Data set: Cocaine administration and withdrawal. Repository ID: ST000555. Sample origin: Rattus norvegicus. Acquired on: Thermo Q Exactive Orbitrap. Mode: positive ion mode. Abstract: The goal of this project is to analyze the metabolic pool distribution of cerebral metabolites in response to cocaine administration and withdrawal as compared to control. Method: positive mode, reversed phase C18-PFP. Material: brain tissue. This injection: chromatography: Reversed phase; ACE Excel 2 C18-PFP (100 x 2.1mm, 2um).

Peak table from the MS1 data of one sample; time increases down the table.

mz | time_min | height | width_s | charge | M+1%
305.2 | 3.96 | 5.6e4 | 2 | - | -
967.3 | 3.96 | 5.0e4 | 2 | - | -
961.8 | 3.96 | 4.4e4 | 2 | 1 | 68
931.4 | 3.96 | 4.1e4 | 3 | - | -
830.6 | 3.97 | 1.4e5 | 1 | - | -
979.7 | 3.97 | 6.1e4 | 3 | - | -
890.4 | 3.97 | 5.2e4 | 2 | - | -
948.0 | 3.97 | 4.5e4 | 5 | 1 | 92
896.1 | 3.98 | 7.4e4 | 2 | - | -
242.0 | 3.98 | 4.1e4 | 2 | - | -
952.4 | 3.98 | 6.3e4 | 5 | - | -
538.2 | 3.98 | 5.0e4 | 2 | - | -
546.8 | 3.99 | 6.9e4 | 2 | 1 | 46
205.0 | 3.99 | 6.3e4 | 9 | - | -
558.0 | 3.99 | 4.8e4 | 2 | - | -
670.5 | 3.99 | 4.3e4 | 3 | - | -
733.8 | 3.99 | 4.0e4 | 2 | - | -
722.5 | 4.00 | 6.1e4 | 3 | - | -
879.8 | 4.00 | 4.3e4 | 4 | - | -
581.5 | 4.00 | 4.6e4 | 2 | - | -
877.7 | 4.00 | 4.3e4 | 5 | - | -
966.7 | 4.01 | 7.2e4 | 3 | - | -
960.1 | 4.01 | 5.2e4 | 4 | - | -
898.6 | 4.01 | 4.8e4 | 2 | - | -
577.3 | 4.02 | 1.4e5 | 2 | - | -
926.2 | 4.02 | 1.4e5 | 4 | - | -
870.2 | 4.02 | 1.3e5 | 4 | 1 | 25
804.1 | 4.02 | 1.1e5 | 3 | - | -
936.7 | 4.02 | 9.6e4 | 3 | 1 | 50
391.1 | 4.02 | 5.7e4 | 3 | - | -
951.7 | 4.02 | 5.4e4 | 4 | - | -
953.4 | 4.02 | 5.3e4 | 6 | - | -
935.6 | 4.02 | 5.3e4 | 3 | - | -
964.4 | 4.02 | 4.9e4 | 4 | - | -
246.3 | 4.02 | 4.4e4 | 2 | - | -
958.2 | 4.02 | 4.2e4 | 8 | - | -
873.7 | 4.02 | 4.0e4 | 4 | 1 | 80
970.0 | 4.03 | 1.3e5 | 4 | 1 | 63
901.2 | 4.03 | 1.1e5 | 4 | 1 | 49
869.5 | 4.03 | 1.1e5 | 3 | - | -
569.0 | 4.03 | 8.0e4 | 2 | 1 | 59
783.8 | 4.03 | 7.1e4 | 3 | - | -
966.2 | 4.03 | 7.0e4 | 2 | - | -
895.2 | 4.03 | 6.1e4 | 3 | - | -
775.2 | 4.03 | 5.8e4 | 5 | - | -
911.2 | 4.03 | 4.8e4 | 3 | - | -
962.9 | 4.03 | 4.6e4 | 6 | - | -
786.7 | 4.03 | 4.5e4 | 5 | - | -
995.9 | 4.03 | 4.1e4 | 3 | - | -
847.9 | 4.03 | 4.1e4 | 3 | - | -
918.9 | 4.03 | 4.0e4 | 4 | - | -
945.2 | 4.03 | 4.0e4 | 4 | 1 | 81
906.8 | 4.03 | 1.4e5 | 2 | 1 | 51
901.8 | 4.03 | 9.3e4 | 4 | 1 | 34
905.7 | 4.03 | 5.8e4 | 3 | - | -
774.1 | 4.03 | 5.7e4 | 3 | - | -
973.2 | 4.03 | 5.4e4 | 3 | - | -
815.1 | 4.03 | 5.4e4 | 3 | 1 | 57
784.5 | 4.03 | 5.2e4 | 6 | 1 | 38
306.2 | 4.03 | 5.0e4 | 3 | - | -
909.1 | 4.03 | 4.7e4 | 4 | 1 | 77
993.2 | 4.03 | 4.6e4 | 3 | - | -
886.9 | 4.03 | 4.6e4 | 3 | 1 | 53
895.9 | 4.04 | 1.1e5 | 4 | 1 | 59
935.1 | 4.05 | 1.1e5 | 6 | - | -
844.2 | 4.05 | 6.2e4 | 2 | - | -
380.3 | 4.05 | 4.5e4 | 2 | - | -
938.7 | 4.05 | 4.3e4 | 2 | - | -
928.6 | 4.06 | 1.7e5 | 3 | 1 | 70
764.2 | 4.06 | 9.0e4 | 3 | - | -
937.2 | 4.06 | 7.7e4 | 5 | - | -
845.0 | 4.06 | 7.6e4 | 3 | - | -
996.8 | 4.06 | 6.3e4 | 4 | 1 | 75
946.6 | 4.06 | 6.1e4 | 4 | - | -
776.1 | 4.06 | 4.6e4 | 5 | 1 | 50
590.8 | 4.06 | 3.9e4 | 3 | - | -
916.8 | 4.06 | 1.0e5 | 4 | - | -
717.6 | 4.06 | 6.5e4 | 4 | 1 | 61
725.9 | 4.06 | 5.6e4 | 3 | - | -
951.1 | 4.06 | 5.6e4 | 4 | - | -
727.0 | 4.06 | 4.5e4 | 4 | - | -
717.9 | 4.07 | 4.6e4 | 3 | - | -
948.4 | 4.08 | 9.4e4 | 3 | 1 | 82
129.2 | 4.08 | 8.2e4 | 3 | - | -
975.2 | 4.08 | 6.3e4 | 6 | - | -
674.5 | 4.08 | 4.7e4 | 3 | 1 | 43
994.5 | 4.08 | 4.3e4 | 5 | - | -
983.7 | 4.08 | 1.1e5 | 4 | 1 | 63
778.5 | 4.08 | 8.2e4 | 2 | - | -
916.2 | 4.08 | 7.2e4 | 2 | - | -
982.7 | 4.08 | 7.0e4 | 3 | - | -
300.1 | 4.08 | 5.6e4 | 2 | - | -
972.4 | 4.08 | 4.9e4 | 7 | - | -
621.5 | 4.09 | 1.7e5 | 2 | 1 | 27
420.4 | 4.09 | 1.6e5 | 2 | - | -
991.7 | 4.09 | 1.6e5 | 4 | - | -
983.2 | 4.09 | 1.2e5 | 4 | 1 | 48
95.9 | 4.09 | 1.1e5 | 5 | - | -
985.6 | 4.09 | 8.3e4 | 3 | - | -
682.3 | 4.09 | 5.5e4 | 2 | - | -
993.9 | 4.09 | 5.1e4 | 3 | - | -
612.9 | 4.09 | 4.8e4 | 2 | - | -
673.6 | 4.09 | 4.1e4 | 3 | - | -
170.2 | 4.09 | 4.1e4 | 6 | - | -
211.3 | 4.10 | 1.1e5 | 3 | - | -
194.2 | 4.10 | 7.6e4 | 3 | - | -
869.9 | 4.11 | 1.7e5 | 2 | - | -
861.7 | 4.11 | 1.4e5 | 3 | 1 | 57
360.2 | 4.11 | 6.9e4 | 2 | 1 | 30
873.1 | 4.11 | 6.0e4 | 5 | 1 | 46
840.7 | 4.11 | 4.2e4 | 7 | - | -
435.1 | 4.12 | 1.6e5 | 2 | - | -
870.6 | 4.12 | 1.5e5 | 3 | 1 | 45
820.2 | 4.12 | 9.9e4 | 4 | 1 | 50
954.5 | 4.12 | 7.3e4 | 3 | - | -
999.6 | 4.12 | 7.2e4 | 3 | - | -
894.6 | 4.12 | 4.7e4 | 2 | - | -
846.1 | 4.12 | 4.4e4 | 5 | 1 | 53
910.1 | 4.12 | 4.2e4 | 1 | - | -
792.9 | 4.12 | 4.9e4 | 4 | - | -
206.4 | 4.13 | 5.1e4 | 5 | - | -
888.2 | 4.13 | 4.1e4 | 6 | - | -
831.6 | 4.14 | 5.1e4 | 3 | 1 | 70
908.5 | 4.14 | 4.8e4 | 3 | - | -
949.7 | 4.14 | 4.7e4 | 5 | - | -
913.1 | 4.14 | 4.1e4 | 5 | - | -
975.6 | 4.14 | 4.1e4 | 3 | - | -
832.0 | 4.15 | 8.9e4 | 2 | 1 | 41
823.5 | 4.15 | 6.5e4 | 2 | - | -
689.3 | 4.15 | 5.5e4 | 2 | - | -
444.0 | 4.15 | 5.1e4 | 3 | - | -
834.7 | 4.15 | 4.6e4 | 2 | 1 | 26
683.5 | 4.15 | 4.4e4 | 3 | - | -
897.1 | 4.15 | 4.3e4 | 6 | 1 | 87
665.6 | 4.15 | 1.4e5 | 2 | - | -
905.3 | 4.15 | 7.8e4 | 3 | 1 | 85
346.2 | 4.15 | 5.0e4 | 2 | - | -
848.5 | 4.15 | 4.2e4 | 6 | - | -
445.0 | 4.15 | 4.1e4 | 3 | - | -
920.0 | 4.16 | 5.0e4 | 2 | - | -
998.3 | 4.16 | 4.3e4 | 5 | - | -
316.2 | 4.16 | 4.3e4 | 2 | - | -
209.0 | 4.16 | 4.2e4 | 9 | - | -
214.1 | 4.16 | 4.2e4 | 2 | - | -
438.3 | 4.16 | 4.1e4 | 4 | - | -
997.7 | 4.17 | 5.7e4 | 3 | - | -
983.9 | 4.17 | 4.3e4 | 1 | - | -
464.6 | 4.17 | 1.7e5 | 2 | - | -
687.5 | 4.17 | 9.9e4 | 3 | - | -
453.2 | 4.17 | 6.4e4 | 2 | - | -
466.1 | 4.17 | 4.6e4 | 2 | - | -
458.6 | 4.17 | 4.4e4 | 3 | - | -
962.0 | 4.18 | 4.9e4 | 3 | 1 | 71
810.7 | 4.18 | 4.5e4 | 4 | 1 | 56
883.1 | 4.18 | 4.0e4 | 4 | - | -
851.9 | 4.19 | 5.6e4 | 5 | - | -
885.1 | 4.19 | 5.1e4 | 3 | - | -
968.8 | 4.19 | 5.0e4 | 4 | - | -
224.1 | 4.19 | 4.9e4 | 3 | - | -
946.2 | 4.19 | 4.2e4 | 2 | - | -
933.7 | 4.20 | 1.1e5 | 3 | - | -
970.1 | 4.20 | 6.5e4 | 2 | - | -
926.7 | 4.20 | 5.3e4 | 2 | 1 | 57
938.3 | 4.20 | 4.8e4 | 2 | - | -
960.3 | 4.20 | 4.2e4 | 3 | - | -
709.7 | 4.20 | 1.0e5 | 2 | 1 | 24
473.4 | 4.20 | 6.2e4 | 2 | - | -
940.4 | 4.20 | 5.1e4 | 6 | 1 | 91
960.8 | 4.20 | 5.0e4 | 6 | - | -
480.5 | 4.20 | 4.9e4 | 3 | - | -
474.5 | 4.20 | 4.6e4 | 2 | 1 | 31
928.2 | 4.20 | 4.2e4 | 6 | - | -
944.9 | 4.20 | 3.9e4 | 2 | - | -
286.3 | 4.21 | 1.0e5 | 3 | - | -
287.3 | 4.21 | 7.2e4 | 2 | - | -
934.1 | 4.21 | 6.0e4 | 6 | 1 | 57
462.2 | 4.21 | 4.4e4 | 3 | - | -
294.3 | 4.22 | 5.5e4 | 2 | - | -
495.4 | 4.23 | 7.3e4 | 2 | 1 | 42
731.4 | 4.23 | 6.5e4 | 2 | - | -
488.0 | 4.23 | 5.0e4 | 3 | - | -
476.7 | 4.23 | 4.8e4 | 2 | 1 | 37
482.5 | 4.23 | 4.7e4 | 2 | 1 | 27
946.7 | 4.23 | 5.1e4 | 2 | - | -
489.1 | 4.23 | 4.0e4 | 2 | - | -
868.7 | 4.24 | 1.3e5 | 4 | - | -
939.3 | 4.24 | 1.0e5 | 6 | - | -
944.6 | 4.24 | 6.0e4 | 2 | - | -
933.1 | 4.24 | 5.4e4 | 6 | - | -
938.4 | 4.24 | 4.7e4 | 3 | - | -
508.7 | 4.25 | 1.7e5 | 3 | - | -
95.8 | 4.25 | 1.3e5 | 6 | - | -
753.6 | 4.25 | 8.7e4 | 2 | - | -
968.5 | 4.25 | 7.9e4 | 3 | - | -
497.2 | 4.25 | 7.0e4 | 3 | 1 | 34
502.7 | 4.25 | 5.9e4 | 2 | - | -
503.7 | 4.25 | 5.3e4 | 2 | - | -
491.3 | 4.25 | 5.0e4 | 3 | 1 | 49
974.6 | 4.26 | 1.5e5 | 2 | 1 | 32
905.8 | 4.26 | 5.9e4 | 2 | - | -
868.3 | 4.26 | 4.4e4 | 3 | - | -
511.7 | 4.28 | 7.0e4 | 2 | - | -
985.0 | 4.28 | 6.3e4 | 4 | 1 | 94
506.1 | 4.28 | 5.6e4 | 3 | - | -
948.8 | 4.28 | 5.3e4 | 4 | - | -
775.2 | 4.28 | 5.0e4 | 3 | - | -
776.1 | 4.28 | 4.9e4 | 3 | - | -
917.1 | 4.28 | 1.4e5 | 3 | - | -
178.0 | 4.28 | 9.5e4 | 2 | - | -
994.8 | 4.28 | 7.6e4 | 3 | 1 | 55
980.2 | 4.28 | 7.5e4 | 3 | 1 | 80
775.6 | 4.28 | 6.9e4 | 4 | - | -
988.5 | 4.28 | 6.8e4 | 2 | 1 | 64
987.6 | 4.28 | 6.7e4 | 3 | - | -
984.1 | 4.28 | 5.9e4 | 3 | - | -
986.6 | 4.28 | 5.6e4 | 3 | - | -
993.4 | 4.28 | 5.5e4 | 4 | - | -
517.3 | 4.28 | 5.3e4 | 2 | - | -
920.1 | 4.28 | 4.2e4 | 3 | 1 | 69
307.2 | 4.29 | 8.4e4 | 2 | 1 | 35
996.6 | 4.29 | 7.2e4 | 4 | - | -
987.0 | 4.29 | 7.1e4 | 3 | - | -
916.2 | 4.29 | 5.3e4 | 2 | - | -
998.4 | 4.29 | 4.4e4 | 2 | - | -
520.7 | 4.30 | 5.5e4 | 2 | - | -
532.1 | 4.30 | 5.4e4 | 2 | - | -
976.2 | 4.30 | 4.9e4 | 3 | - | -
526.5 | 4.31 | 5.8e4 | 3 | - | -
160.3 | 4.31 | 4.3e4 | 6 | - | -
891.2 | 4.31 | 1.1e5 | 3 | 1 | 42
553.1 | 4.31 | 4.8e4 | 4 | - | -
547.3 | 4.31 | 4.6e4 | 3 | - | -
394.3 | 4.32 | 1.7e5 | 2 | 1 | 26
546.8 | 4.32 | 6.8e4 | 3 | - | -
554.3 | 4.32 | 6.3e4 | 3 | 1 | 41
380.3 | 4.33 | 8.0e4 | 2 | 1 | 24
616.3 | 4.33 | 5.4e4 | 3 | 1 | 33
561.4 | 4.34 | 7.5e4 | 2 | 1 | 58
568.8 | 4.34 | 5.5e4 | 2 | - | -
959.5 | 4.34 | 4.5e4 | 5 | - | -
583.4 | 4.35 | 5.9e4 | 2 | - | -
564.6 | 4.35 | 4.4e4 | 2 | - | -
962.2 | 4.35 | 4.1e4 | 3 | - | -
576.1 | 4.36 | 6.7e4 | 2 | - | -
570.5 | 4.36 | 5.6e4 | 3 | - | -
231.0 | 4.36 | 5.6e4 | 3 | - | -
416.3 | 4.36 | 5.1e4 | 2 | - | -
577.1 | 4.36 | 5.0e4 | 3 | - | -
208.9 | 4.36 | 4.4e4 | 14 | - | -
942.8 | 4.37 | 4.8e4 | 2 | - | -
596.6 | 4.37 | 1.6e5 | 2 | 1 | 21
242.0 | 4.37 | 8.1e4 | 2 | - | -
590.9 | 4.37 | 7.9e4 | 2 | 1 | 55
585.1 | 4.37 | 5.4e4 | 2 | 1 | 36
452.2 | 4.38 | 8.7e4 | 3 | - | -
330.1 | 4.38 | 5.5e4 | 6 | - | -
885.9 | 4.38 | 4.4e4 | 5 | - | -
611.2 | 4.40 | 1.1e5 | 2 | - | -
463.1 | 4.40 | 1.0e5 | 2 | - | -
920.3 | 4.40 | 7.0e4 | 4 | 1 | 39
605.6 | 4.40 | 5.1e4 | 3 | 1 | 63
909.1 | 4.40 | 4.6e4 | 4 | - | -
902.7 | 4.40 | 4.5e4 | 2 | - | -
612.9 | 4.40 | 4.0e4 | 2 | - | -
474.0 | 4.41 | 1.0e5 | 2 | - | -
614.4 | 4.41 | 4.3e4 | 2 | - | -
988.8 | 4.42 | 1.4e5 | 5 | - | -
486.3 | 4.42 | 1.2e5 | 8 | - | -
95.4 | 4.42 | 4.5e4 | 6 | - | -
992.8 | 4.42 | 4.1e4 | 5 | - | -
984.8 | 4.42 | 3.9e4 | 2 | - | -
485.0 | 4.43 | 1.1e5 | 2 | - | -
472.2 | 4.43 | 4.6e4 | 3 | - | -
216.1 | 4.43 | 4.5e4 | 3 | - | -
982.0 | 4.43 | 1.0e5 | 2 | 1 | 68
640.5 | 4.43 | 9.2e4 | 2 | - | -
994.6 | 4.43 | 5.5e4 | 3 | - | -
971.2 | 4.44 | 7.9e4 | 3 | - | -
487.4 | 4.44 | 4.8e4 | 8 | 1 | 41
993.5 | 4.44 | 4.6e4 | 3 | - | -
496.1 | 4.45 | 1.2e5 | 3 | - | -
976.7 | 4.45 | 1.1e5 | 2 | - | -
497.2 | 4.45 | 7.0e4 | 3 | - | -
928.4 | 4.45 | 6.9e4 | 3 | 1 | 49
960.8 | 4.45 | 5.4e4 | 6 | 1 | 52
974.0 | 4.45 | 4.1e4 | 4 | - | -
507.0 | 4.45 | 1.3e5 | 3 | - | -
508.0 | 4.45 | 8.3e4 | 2 | - | -
655.1 | 4.45 | 6.9e4 | 3 | - | -
495.9 | 4.45 | 6.3e4 | 3 | - | -
290.2 | 4.45 | 5.3e4 | 2 | - | -
492.0 | 4.45 | 4.6e4 | 3 | - | -
494.2 | 4.45 | 4.4e4 | 2 | - | -
670.0 | 4.46 | 1.2e5 | 2 | - | -
95.7 | 4.46 | 6.0e4 | 3 | - | -
960.4 | 4.46 | 5.6e4 | 5 | 1 | 51
498.5 | 4.46 | 4.4e4 | 3 | - | -
518.1 | 4.47 | 1.7e5 | 3 | 1 | 44
186.9 | 4.47 | 9.5e4 | 40 | - | -
236.0 | 4.47 | 5.4e4 | 2 | - | -
513.7 | 4.47 | 9.3e4 | 2 | 1 | 39
684.6 | 4.47 | 8.7e4 | 2 | - | -
803.6 | 4.47 | 4.1e4 | 4 | - | -
247.1 | 4.48 | 1.1e5 | 2 | - | -
284.1 | 4.48 | 4.6e4 | 6 | - | -
679.4 | 4.48 | 4.1e4 | 3 | - | -
529.1 | 4.49 | 1.5e5 | 2 | 1 | 27
702.0 | 4.49 | 9.3e4 | 4 | 1 | 63
449.4 | 4.49 | 9.2e4 | 2 | - | -
699.3 | 4.49 | 9.0e4 | 3 | - | -
512.3 | 4.49 | 8.9e4 | 3 | - | -
516.2 | 4.49 | 7.2e4 | 2 | - | -
525.5 | 4.49 | 6.4e4 | 2 | 1 | 55
797.9 | 4.49 | 5.5e4 | 4 | - | -
450.4 | 4.49 | 5.1e4 | 2 | - | -
687.7 | 4.49 | 4.3e4 | 2 | - | -
818.1 | 4.49 | 4.1e4 | 4 | - | -
849.9 | 4.49 | 4.1e4 | 3 | - | -
524.6 | 4.49 | 4.0e4 | 2 | - | -
210.2 | 4.50 | 1.6e5 | 2 | - | -
714.0 | 4.50 | 1.1e5 | 2 | - | -
719.4 | 4.50 | 1.0e5 | 2 | 1 | 28
706.5 | 4.50 | 9.1e4 | 3 | - | -
539.4 | 4.50 | 6.0e4 | 3 | - | -
830.4 | 4.50 | 5.1e4 | 2 | - | -
535.6 | 4.50 | 5.0e4 | 2 | - | -
798.3 | 4.50 | 4.8e4 | 2 | 1 | 33
134.3 | 4.50 | 4.6e4 | 2 | - | -
858.3 | 4.50 | 4.6e4 | 2 | - | -
813.6 | 4.50 | 4.3e4 | 3 | - | -
591.2 | 4.50 | 4.0e4 | 4 | - | -
817.0 | 4.50 | 4.0e4 | 2 | - | -
938.9 | 4.50 | 4.0e4 | 2 | - | -
776.4 | 4.50 | 4.0e4 | 4 | 1 | 74
208.2 | 4.50 | 1.4e5 | 2 | - | -
540.1 | 4.50 | 1.4e5 | 2 | 1 | 48
722.5 | 4.50 | 1.1e5 | 3 | - | -
707.0 | 4.50 | 9.8e4 | 2 | - | -
231.2 | 4.50 | 5.3e4 | 2 | - | -
536.6 | 4.50 | 4.6e4 | 3 | - | -
536.0 | 4.50 | 4.3e4 | 3 | - | -
953.5 | 4.50 | 3.9e4 | 3 | - | -
96.2 | 4.51 | 1.7e5 | 2 | - | -
723.2 | 4.51 | 7.2e4 | 2 | 1 | 52
95.4 | 4.51 | 7.1e4 | 5 | - | -
206.9 | 4.51 | 5.7e4 | 7 | - | -
542.2 | 4.51 | 5.3e4 | 2 | - | -
838.9 | 4.51 | 5.0e4 | 2 | 1 | 67
730.3 | 4.51 | 4.8e4 | 2 | - | -
729.2 | 4.51 | 4.7e4 | 2 | - | -
268.3 | 4.51 | 4.1e4 | 8 | - | -
547.2 | 4.51 | 7.9e4 | 2 | 1 | 31
538.1 | 4.51 | 6.5e4 | 2 | - | -
728.4 | 4.51 | 6.1e4 | 2 | - | -
144.3 | 4.51 | 4.8e4 | 3 | - | -
885.4 | 4.52 | 7.7e4 | 2 | - | -
549.3 | 4.52 | 4.6e4 | 2 | - | -
562.1 | 4.53 | 1.7e5 | 2 | 1 | 48
557.7 | 4.53 | 7.3e4 | 2 | - | -
548.9 | 4.53 | 7.2e4 | 4 | - | -
743.3 | 4.53 | 6.0e4 | 3 | - | -
544.9 | 4.53 | 5.7e4 | 2 | - | -
331.0 | 4.53 | 1.5e5 | 2 | - | -
314.2 | 4.53 | 1.0e5 | 2 | - | -
332.0 | 4.53 | 1.0e5 | 2 | 1 | 31
315.2 | 4.53 | 6.1e4 | 2 | - | -
564.8 | 4.53 | 4.7e4 | 2 | - | -
560.1 | 4.53 | 4.4e4 | 2 | - | -
565.7 | 4.53 | 4.2e4 | 2 | - | -
330.1 | 4.53 | 3.9e4 | 5 | - | -
573.1 | 4.54 | 1.4e5 | 2 | - | -
802.9 | 4.54 | 8.9e4 | 3 | - | -
568.8 | 4.54 | 7.8e4 | 3 | - | -
555.9 | 4.54 | 5.3e4 | 3 | - | -
239.1 | 4.54 | 5.2e4 | 6 | - | -
584.1 | 4.55 | 1.5e5 | 2 | 1 | 44
192.2 | 4.55 | 1.2e5 | 2 | - | -
579.7 | 4.55 | 5.9e4 | 2 | - | -
575.3 | 4.55 | 5.7e4 | 2 | 1 | 35
571.3 | 4.55 | 4.2e4 | 2 | - | -
925.8 | 4.56 | 8.8e4 | 2 | - | -
802.6 | 4.56 | 4.9e4 | 3 | - | -
595.1 | 4.56 | 1.4e5 | 2 | 1 | 43
586.4 | 4.56 | 5.5e4 | 2 | 1 | 56
590.8 | 4.56 | 5.5e4 | 2 | - | -
582.4 | 4.56 | 4.7e4 | 2 | - | -
488.5 | 4.57 | 4.3e4 | 2 | - | -
601.9 | 4.57 | 3.9e4 | 3 | - | -
606.1 | 4.58 | 1.1e5 | 2 | 1 | 38
406.3 | 4.58 | 5.7e4 | 3 | - | -
608.3 | 4.58 | 4.3e4 | 3 | - | -
497.5 | 4.58 | 4.0e4 | 3 | - | -
617.2 | 4.58 | 9.9e4 | 2 | 1 | 47
497.2 | 4.58 | 5.8e4 | 3 | - | -
612.9 | 4.58 | 5.7e4 | 2 | - | -
498.4 | 4.58 | 5.6e4 | 2 | 1 | 42
604.1 | 4.58 | 4.3e4 | 3 | - | -
269.0 | 4.59 | 5.2e4 | 3 | - | -
498.1 | 4.59 | 4.9e4 | 3 | 1 | 48
623.9 | 4.59 | 4.0e4 | 2 | - | -
